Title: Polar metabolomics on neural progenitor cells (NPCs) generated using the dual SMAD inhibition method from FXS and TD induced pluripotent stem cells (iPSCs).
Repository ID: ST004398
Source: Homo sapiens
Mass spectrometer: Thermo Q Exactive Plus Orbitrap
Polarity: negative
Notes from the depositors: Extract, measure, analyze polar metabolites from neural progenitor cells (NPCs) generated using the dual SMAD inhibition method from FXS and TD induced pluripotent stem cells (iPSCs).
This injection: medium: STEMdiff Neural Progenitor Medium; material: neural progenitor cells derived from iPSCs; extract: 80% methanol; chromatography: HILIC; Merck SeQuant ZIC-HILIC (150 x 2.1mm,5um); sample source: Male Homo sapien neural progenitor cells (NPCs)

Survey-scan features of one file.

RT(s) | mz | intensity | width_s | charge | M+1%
756 | 196.061 | 4.5e5 | 19 | - | -
756 | 146.045 | 4.1e5 | 10 | - | -
756 | 328.048 | 3.7e5 | 11 | 1 | 17
756 | 440.022 | 3.6e5 | 17 | 1 | 16
756 | 419.988 | 3.4e5 | 10 | 1 | 25
756 | 423.040 | 2.7e5 | 13 | - | -
756 | 380.029 | 2.5e5 | 10 | - | -
756 | 501.018 | 2.5e5 | 10 | - | -
756 | 80.016 | 1.9e5 | 11 | - | -
756 | 579.991 | 1.8e5 | 13 | 1 | 37
756 | 649.118 | 1.7e5 | 7 | 1 | 20
756 | 362.019 | 1.5e5 | 13 | - | -
756 | 418.029 | 1.2e5 | 11 | - | -
756 | 284.041 | 6.8e5 | 12 | 1 | 12
756 | 685.098 | 4.6e5 | 10 | 1 | 22
756 | 342.032 | 3.7e5 | 14 | 1 | 22
757 | 87.019 | 1.2e5 | 10 | - | -
758 | 302.066 | 1.8e5 | 10 | - | -
758 | 418.041 | 1.4e5 | 13 | - | -
759 | 117.020 | 4.1e5 | 6 | - | -
759 | 212.057 | 1.7e5 | 33 | - | -
759 | 267.100 | 1.4e5 | 5 | - | -
759 | 106.048 | 1.3e5 | 29 | - | -
759 | 158.054 | 1.3e5 | 13 | - | -
759 | 259.095 | 1.2e5 | 13 | - | -
759 | 204.052 | 1.2e5 | 26 | - | -
759 | 168.077 | 1.2e5 | 20 | - | -
759 | 440.009 | 2.2e5 | 14 | - | -
760 | 358.018 | 2.2e5 | 16 | - | -
761 | 461.990 | 1.6e5 | 19 | 1 | 28
763 | 117.019 | 3.6e5 | 4 | - | -
765 | 119.035 | 1.7e5 | 17 | - | -
765 | 265.057 | 1.4e5 | 14 | - | -
765 | 123.066 | 1.2e5 | 29 | - | -
766 | 203.088 | 1.2e5 | 16 | - | -
767 | 117.020 | 3.3e5 | 10 | - | -
767 | 313.186 | 1.2e5 | 11 | - | -
769 | 319.064 | 1.7e5 | 29 | - | -
770 | 136.961 | 1.4e5 | 29 | - | -
770 | 122.032 | 1.3e5 | 21 | - | -
